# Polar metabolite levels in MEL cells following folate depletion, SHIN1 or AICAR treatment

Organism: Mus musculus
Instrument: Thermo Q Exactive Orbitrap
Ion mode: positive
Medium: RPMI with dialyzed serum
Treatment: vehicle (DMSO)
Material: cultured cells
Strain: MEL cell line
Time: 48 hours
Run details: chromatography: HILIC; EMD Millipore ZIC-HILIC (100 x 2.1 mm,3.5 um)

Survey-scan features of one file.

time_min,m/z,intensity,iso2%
2.49,302.098,9.2e6,-
2.49,148.077,8.0e6,-
2.49,114.092,5.5e6,-
2.49,198.088,5.3e6,9
2.49,221.053,4.5e6,-
2.49,145.050,3.3e6,-
2.49,258.109,2.7e6,-
2.49,242.066,2.5e6,-
2.50,272.088,3.3e6,-
2.51,199.072,7.2e7,1
2.51,155.045,8.1e6,-
2.51,167.045,3.6e6,-
2.51,109.040,3.4e6,-
2.51,204.051,3.2e6,-
2.51,190.071,3.2e6,-
2.51,175.072,3.2e6,-
2.51,181.061,3.0e6,-
2.51,228.123,2.1e6,-
2.54,255.061,7.9e6,-
2.54,216.050,3.4e6,-
2.54,167.082,2.7e6,-
2.56,127.087,1.5e7,-
2.56,104.071,7.5e6,-
2.56,181.026,4.8e6,-
2.56,234.061,2.6e6,-
2.59,220.082,9.7e6,-
2.59,125.071,6.2e6,-
2.59,246.097,3.4e6,-
2.59,215.103,2.9e6,-
2.61,247.109,5.2e6,-
2.61,245.077,3.6e6,-
2.61,332.331,3.3e6,-
2.61,280.103,2.5e6,-
2.63,185.092,2.3e7,-
2.66,171.077,9.7e7,-
2.68,253.093,6.6e6,-
2.68,104.034,4.8e6,-
2.71,127.050,8.2e8,-
2.71,95.024,8.5e7,-
2.71,128.054,4.7e7,-
2.71,113.035,3.6e7,-
2.71,128.047,6.3e6,-
2.75,197.129,6.0e6,-
2.75,151.097,6.0e6,-
2.75,155.118,3.8e6,-
2.75,257.077,3.6e6,-
2.78,171.077,2.0e8,1
2.78,146.045,2.7e6,-
2.83,157.061,5.8e7,-
2.83,170.045,4.1e7,-
2.83,229.082,7.0e6,-
2.83,228.048,5.6e6,-
2.83,194.081,5.2e6,-
2.83,110.024,4.8e6,-
2.83,146.045,4.2e6,-
2.83,260.077,3.7e6,-
2.83,266.087,2.5e6,-
2.85,188.056,3.0e7,-
2.85,254.087,2.8e6,-
2.85,219.050,2.4e6,-
2.87,261.108,4.9e6,-
2.87,250.092,4.2e6,-
2.90,206.066,1.2e7,-
2.90,225.087,8.8e6,-
2.90,169.097,4.4e6,-
2.90,214.099,2.8e6,-
2.92,266.104,4.0e6,-
2.92,137.071,3.8e6,-
2.92,248.077,2.8e6,-
2.92,182.093,2.1e6,-
2.94,143.045,1.3e7,-
2.94,107.024,2.6e6,-
2.97,157.061,1.6e8,1
2.97,83.060,3.8e7,-
2.97,125.035,1.5e7,-
2.97,296.098,5.5e6,-
2.97,142.061,3.8e6,-
2.97,183.040,3.1e6,-
2.97,273.108,2.1e6,-
2.99,185.056,7.2e6,-
2.99,204.051,3.1e6,-
3.02,155.082,3.8e7,-
3.02,83.061,3.7e7,-
3.04,215.067,1.2e7,6
3.04,134.081,5.8e6,-
3.04,159.040,3.6e6,26
3.04,222.061,3.3e6,-
3.04,328.050,3.1e6,1
3.04,455.132,2.8e6,-
3.04,443.061,2.2e6,-
3.04,437.109,3.0e6,-
3.06,90.055,2.8e7,-
3.06,438.105,1.2e7,4
3.06,224.077,1.0e7,-
3.06,191.067,4.8e6,-
3.09,123.055,1.4e7,-
3.09,510.127,3.6e6,-
3.11,141.102,1.0e7,-
3.11,139.050,8.3e6,-
3.11,86.097,3.7e6,-
3.14,90.055,4.1e7,-
3.14,201.087,3.2e7,-
3.14,220.082,1.5e7,-
3.14,169.061,1.4e7,-
3.14,239.176,3.0e6,-
3.14,540.138,2.7e6,7
3.14,180.077,2.4e6,-
3.14,172.061,2.3e6,-
3.14,202.071,2.1e6,-
3.14,264.108,2.1e6,-
3.18,103.047,1.4e7,-
3.18,406.115,4.5e6,-
3.21,120.066,4.4e7,-
3.21,176.056,4.6e6,-
3.23,192.087,2.6e8,1
3.23,102.055,9.7e6,-
3.23,141.066,7.5e6,-
3.23,234.097,6.6e6,72
3.23,296.061,6.3e6,-
3.23,218.083,4.8e6,-
3.23,174.076,4.6e6,-
3.23,391.152,4.3e6,-
3.23,132.066,3.2e6,-
3.23,160.061,3.1e6,-
3.23,319.131,2.6e6,-
3.23,246.097,2.3e6,-
3.26,189.087,3.0e6,-
3.28,392.100,5.0e6,3
3.28,218.066,3.2e6,-
3.28,351.129,2.4e6,-
3.30,180.087,7.8e6,-
3.30,349.129,4.2e6,-
3.30,438.105,2.7e6,-
3.31,454.099,2.4e6,-
3.33,350.125,1.7e7,-
3.35,187.072,1.1e8,1
3.35,210.061,4.9e6,-
3.35,155.045,4.5e6,-
3.35,173.056,3.2e6,-
3.35,428.157,2.8e6,5
3.35,285.072,2.7e6,-
3.35,137.035,2.4e6,-
3.37,345.110,4.3e6,-
3.37,340.105,2.8e6,-
3.40,288.119,3.0e6,-
3.40,208.082,2.6e6,-
3.40,272.061,1.2e7,-
3.40,271.064,2.5e6,-
3.45,430.099,1.3e7,3
3.45,368.100,1.3e7,-
3.45,429.103,6.2e6,-
3.45,483.168,4.6e6,-
3.45,367.103,3.4e6,-
3.45,294.099,3.0e6,-
3.47,291.088,8.0e6,2
3.47,308.103,5.9e6,-
3.49,326.125,2.0e8,2
3.49,325.129,4.8e7,-
3.49,309.099,2.7e7,-
3.49,219.098,2.1e7,-
3.49,151.060,1.0e7,-
3.49,484.164,9.9e6,5
3.49,382.115,8.6e6,-
3.49,180.087,6.4e6,-
3.49,131.082,6.2e6,-
3.49,133.050,5.8e6,-
3.49,277.073,4.5e6,-
3.49,331.081,4.3e6,-
3.49,203.067,3.0e6,-
3.49,381.120,2.2e6,-
3.50,275.088,2.1e6,-
3.52,173.042,2.4e6,-
3.52,119.034,2.2e6,-
3.52,343.131,3.4e7,2
3.52,342.134,8.2e6,-
3.54,127.087,1.2e7,-
3.54,207.074,4.9e6,-
3.54,114.068,3.2e6,-
3.56,185.092,2.2e8,1
3.56,354.120,5.7e6,-
3.59,167.082,1.1e7,-
3.59,188.056,7.6e6,-
3.59,222.097,5.9e6,-
3.59,149.071,3.5e6,-
3.61,113.074,4.7e6,-
3.61,113.066,2.2e6,-
3.64,95.061,2.9e7,-
3.64,271.110,2.3e7,1
3.64,270.113,5.3e6,-
3.64,287.056,3.1e6,-
3.66,114.068,8.5e6,-
3.66,113.067,6.5e6,-
3.66,113.103,2.9e6,-
3.71,113.071,1.2e9,-
3.75,113.075,6.1e6,-
3.75,156.077,4.0e6,-
3.78,118.123,7.8e6,-
3.78,170.081,5.2e6,-
3.78,347.061,2.5e6,-
3.80,267.050,2.3e6,11
